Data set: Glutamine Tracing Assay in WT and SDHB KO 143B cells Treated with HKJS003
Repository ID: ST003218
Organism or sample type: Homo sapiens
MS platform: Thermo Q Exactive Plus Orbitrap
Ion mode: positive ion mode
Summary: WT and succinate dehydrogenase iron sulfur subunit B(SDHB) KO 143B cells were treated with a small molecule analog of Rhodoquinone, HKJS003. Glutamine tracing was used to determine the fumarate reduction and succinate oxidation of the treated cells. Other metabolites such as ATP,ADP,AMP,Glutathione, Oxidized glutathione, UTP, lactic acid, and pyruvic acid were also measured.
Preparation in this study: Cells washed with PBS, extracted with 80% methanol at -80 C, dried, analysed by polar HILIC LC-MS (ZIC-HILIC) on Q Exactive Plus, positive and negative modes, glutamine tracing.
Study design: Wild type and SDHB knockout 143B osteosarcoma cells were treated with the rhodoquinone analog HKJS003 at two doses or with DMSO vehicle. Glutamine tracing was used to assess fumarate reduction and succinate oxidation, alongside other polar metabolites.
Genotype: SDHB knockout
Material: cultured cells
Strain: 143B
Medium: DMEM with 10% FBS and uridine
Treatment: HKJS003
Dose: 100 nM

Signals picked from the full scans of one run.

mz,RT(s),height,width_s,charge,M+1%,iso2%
523.199,485,6.2e5,11,-,-,-
515.213,487,3.7e7,11,1,17,4
104.107,487,1.1e7,16,1,6,-
91.053,487,2.4e6,10,-,-,-
362.084,487,2.3e6,17,-,-,-
258.124,488,4.0e6,16,1,7,-
125.000,488,9.7e5,7,-,-,-
141.139,488,6.2e5,124,-,-,-
89.055,490,2.8e7,4,-,-,-
130.159,490,5.1e6,21,-,-,-
129.066,490,3.1e6,10,-,-,-
136.077,490,1.6e6,10,-,-,-
446.159,490,1.5e6,17,1,22,-
230.186,490,7.4e5,11,-,-,-
107.079,491,5.5e6,6,-,-,-
405.209,491,8.4e5,16,-,-,-
316.140,492,4.0e6,11,-,-,-
138.068,492,2.1e6,6,-,-,-
338.122,492,6.7e5,7,-,-,-
348.070,494,7.8e5,13,-,-,-
154.063,494,6.1e5,14,-,-,-
154.101,495,1.2e6,6,-,-,-
154.077,495,1.2e6,14,-,-,-
229.118,495,9.2e5,10,-,-,-
100.113,495,8.7e5,101,-,-,-
136.054,495,7.7e5,7,-,-,-
154.114,495,7.0e5,13,-,-,-
170.058,497,6.3e6,14,1,6,-
152.081,497,2.3e6,14,-,-,-
180.103,497,9.6e5,13,-,-,-
154.025,497,7.4e5,14,-,-,-
307.167,497,7.3e5,17,-,-,-
136.064,498,6.6e8,14,1,0,1
177.090,498,4.2e7,14,1,2,1
130.050,498,2.2e7,14,1,6,-
147.077,498,2.2e7,14,1,6,-
107.079,498,1.3e7,13,-,-,-
126.022,498,1.3e7,16,1,3,5
88.052,498,5.6e6,14,-,-,-
84.045,498,4.4e6,16,-,-,-
